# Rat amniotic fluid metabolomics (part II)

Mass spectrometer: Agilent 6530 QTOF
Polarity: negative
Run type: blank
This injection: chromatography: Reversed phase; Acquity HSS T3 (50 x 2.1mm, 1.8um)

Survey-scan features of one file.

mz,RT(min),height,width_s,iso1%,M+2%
418.154,22.83,4.2e3,3,-,-
605.444,22.83,4.1e3,6,-,-
545.415,22.83,4.1e3,10,38,-
424.149,22.83,4.0e3,3,38,-
215.033,22.83,3.9e3,3,-,-
371.238,22.83,3.9e3,5,-,-
372.140,22.83,3.9e3,3,-,-
531.368,22.83,3.8e3,11,-,-
114.934,22.83,3.7e3,3,-,-
622.363,22.83,3.6e3,6,-,-
501.341,22.83,3.3e3,5,-,-
608.458,22.83,3.1e3,6,-,-
390.129,22.83,3.0e3,4,-,-
811.672,22.83,2.8e3,3,-,-
555.399,22.83,2.7e3,5,-,-
549.422,22.83,2.7e3,4,51,-
581.442,22.83,2.6e3,5,-,-
496.400,22.83,2.5e3,7,-,-
851.599,22.83,2.4e3,4,-,-
409.170,22.83,2.3e3,3,-,-
825.630,22.83,2.3e3,3,54,-
354.164,22.83,2.2e3,3,-,-
597.498,22.83,2.2e3,4,-,-
363.214,22.83,2.1e3,3,-,-
621.461,22.83,2.0e3,6,-,-
371.157,22.83,1.8e3,3,-,-
722.446,22.83,1.8e3,4,-,-
532.360,22.83,1.7e3,3,-,-
628.356,22.83,1.6e3,4,-,-
142.929,22.83,1.6e3,12,-,-
420.157,22.83,1.4e3,3,-,-
833.606,22.83,1.4e3,4,-,-
745.525,22.83,1.4e3,4,-,-
515.372,22.84,1.0e4,13,-,-
568.460,22.84,3.7e3,4,-,-
242.176,22.84,3.7e3,2,-,-
663.414,22.84,3.6e3,5,-,-
726.392,22.84,2.9e3,4,55,82
278.153,22.84,2.8e3,2,-,-
269.248,22.84,2.7e3,2,-,-
543.398,22.84,2.3e3,4,-,-
99.926,22.84,2.3e3,11,-,-
455.326,22.84,2.2e3,6,-,-
669.428,22.84,2.1e3,3,-,-
625.461,22.84,2.0e3,7,-,-
764.612,22.84,2.0e3,2,-,-
524.424,22.84,1.8e3,3,-,-
779.543,22.84,1.7e3,5,-,-
658.337,22.84,1.6e3,2,-,-
617.463,22.84,1.6e3,3,-,-
434.137,22.84,1.6e3,3,-,-
503.350,22.85,7.9e3,4,32,51
550.299,22.85,3.9e3,6,-,-
586.277,22.85,3.1e3,3,60,57
617.321,22.85,2.2e3,3,-,-
506.134,22.85,2.2e3,10,-,-
566.269,22.85,2.1e3,7,-,-
163.899,22.85,1.5e3,12,-,-
567.301,22.86,6.8e3,4,-,-
153.868,22.86,4.6e3,11,-,-
155.865,22.86,3.7e3,7,-,-
464.182,22.86,2.6e3,11,-,-
508.124,22.86,2.1e3,9,-,-
665.379,22.86,1.8e3,4,-,-
453.178,22.86,2.5e3,5,-,-
589.285,22.86,2.3e3,3,-,-
692.394,22.88,4.4e3,3,-,-
693.403,22.88,3.7e3,3,-,-
674.387,22.89,3.0e3,6,-,-
673.390,22.89,2.6e3,3,-,-
98.939,22.90,7.3e3,11,-,-
407.347,22.90,3.9e3,2,-,-
443.323,22.90,2.7e3,4,-,-
431.329,22.90,2.3e3,3,-,-
911.656,22.90,2.1e3,4,61,-
592.681,22.90,1.8e3,3,-,-
117.929,22.91,9.7e3,3,-,-
533.389,22.91,6.9e3,4,40,-
479.373,22.91,6.6e3,4,-,-
413.361,22.91,6.4e3,3,-,-
596.483,22.91,5.7e3,3,-,-
325.184,22.91,5.6e3,4,23,-
547.434,22.91,5.4e3,4,-,-
379.178,22.91,5.4e3,4,-,-
398.156,22.91,5.4e3,4,25,-
549.443,22.91,5.2e3,4,41,-
665.426,22.91,4.4e3,5,45,-
114.934,22.91,4.3e3,3,-,-
215.033,22.91,4.2e3,4,-,-
487.341,22.91,4.2e3,4,-,-
468.182,22.91,4.1e3,3,-,-
439.347,22.91,3.9e3,4,-,-
110.976,22.91,3.0e3,4,-,-
457.329,22.91,2.9e3,4,-,-
453.360,22.91,2.8e3,3,-,-
929.645,22.91,2.4e3,4,64,76
536.402,22.91,2.3e3,3,-,-
684.421,22.91,2.2e3,2,-,-
469.178,22.91,2.1e3,5,-,-
581.439,22.91,2.0e3,2,-,-
542.433,22.91,1.8e3,2,-,-
436.180,22.91,1.7e3,4,-,-
899.673,22.91,1.7e3,4,-,-
603.443,22.91,1.7e3,3,-,-
612.478,22.91,1.6e3,5,-,-
619.463,22.91,1.6e3,5,-,-
179.057,22.91,1.6e3,4,-,-
401.331,22.91,1.5e3,3,-,-
969.672,22.91,1.5e3,3,-,-
391.465,22.91,1.5e3,12,-,-
901.680,22.91,9.2e3,3,67,67
193.857,22.91,8.5e3,4,-,-
426.172,22.91,8.5e3,5,37,-
191.860,22.91,8.0e3,4,-,-
523.433,22.91,7.6e3,4,36,-
417.223,22.91,6.0e3,6,29,-
951.693,22.91,5.9e3,3,62,-
543.405,22.91,5.3e3,3,31,-
444.168,22.91,5.1e3,4,-,-
355.266,22.91,5.0e3,3,-,-
889.722,22.91,5.0e3,3,72,23
410.179,22.91,4.3e3,6,-,-
118.927,22.91,4.2e3,4,-,-
704.429,22.91,3.7e3,4,66,34
446.086,22.91,3.6e3,3,-,-
571.433,22.91,3.3e3,5,43,-
321.223,22.91,3.2e3,4,-,-
644.436,22.91,3.0e3,4,-,-
657.404,22.91,3.0e3,7,-,-
583.453,22.91,2.9e3,4,-,-
605.455,22.91,2.8e3,2,-,-
380.173,22.91,2.8e3,4,-,-
195.853,22.91,2.7e3,4,-,-
926.697,22.91,2.2e3,3,92,-
957.707,22.91,2.2e3,3,67,-
380.269,22.91,2.2e3,8,-,-
462.359,22.91,2.1e3,3,-,-
643.443,22.91,2.0e3,4,-,-
588.435,22.91,2.0e3,6,-,-
407.122,22.91,1.9e3,5,-,-
217.030,22.91,1.8e3,3,-,-
460.150,22.91,1.8e3,4,-,-
721.457,22.91,1.8e3,3,-,-
716.442,22.91,1.6e3,6,-,-
508.364,22.91,1.6e3,3,-,-
694.416,22.91,1.6e3,4,-,-
449.163,22.91,1.5e3,3,-,-
416.143,22.92,4.2e3,5,-,-
752.406,22.92,3.8e3,5,55,74
616.488,22.92,3.8e3,4,-,-
655.415,22.92,3.5e3,5,-,-
458.151,22.92,3.0e3,4,-,-
397.191,22.92,2.6e3,4,-,-
419.329,22.92,2.5e3,5,-,-
710.458,22.92,2.3e3,4,72,-
407.192,22.92,2.3e3,5,-,-
417.145,22.92,2.2e3,3,-,-
748.452,22.92,1.9e3,5,-,-
656.401,22.92,1.6e3,5,-,-
385.253,22.92,1.6e3,7,-,-
396.196,22.92,1.6e3,4,-,-
767.545,22.92,1.6e3,5,-,-
459.149,22.92,1.5e3,5,-,-
502.174,22.93,3.9e3,5,47,78
409.122,22.93,3.3e3,5,-,-
411.118,22.93,2.2e3,6,-,-
530.275,22.93,2.2e3,6,-,-
418.140,22.93,1.8e3,5,-,-
496.124,22.93,1.8e3,4,-,-
441.394,22.94,6.9e3,3,-,-
477.369,22.94,5.3e3,2,-,-
715.444,22.94,3.4e3,6,-,-
696.436,22.94,2.0e3,4,-,-
639.368,22.94,1.9e3,4,-,-
547.275,22.94,1.8e3,7,-,-
532.291,22.94,1.4e3,6,-,-
452.168,22.94,1.4e3,2,-,-
713.424,22.94,1.4e3,2,-,-
297.245,22.94,1.4e3,3,-,-
411.204,22.95,8.3e3,6,28,-
431.186,22.95,4.4e3,4,38,-
450.165,22.95,3.8e3,3,-,-
399.244,22.95,2.4e3,3,-,-
479.194,22.96,3.1e3,4,34,-
569.475,22.96,6.6e3,7,37,-
429.181,22.96,3.7e3,4,-,-
593.316,22.96,2.1e3,4,-,-
421.152,22.96,1.9e3,4,-,-
574.298,22.96,1.4e3,6,-,-
393.291,22.97,3.2e3,6,-,-
576.312,22.97,1.5e3,13,-,-
549.293,22.98,1.4e3,11,-,-
337.236,22.99,2.8e3,3,-,-
485.341,22.99,2.2e3,6,45,-
369.173,22.99,2.0e3,4,-,-
315.253,23.00,2.4e3,3,-,-
399.209,23.00,2.1e3,3,-,-
437.364,23.01,6.0e3,7,30,-
675.408,23.01,2.3e3,16,-,-
674.399,23.01,1.5e3,11,-,-
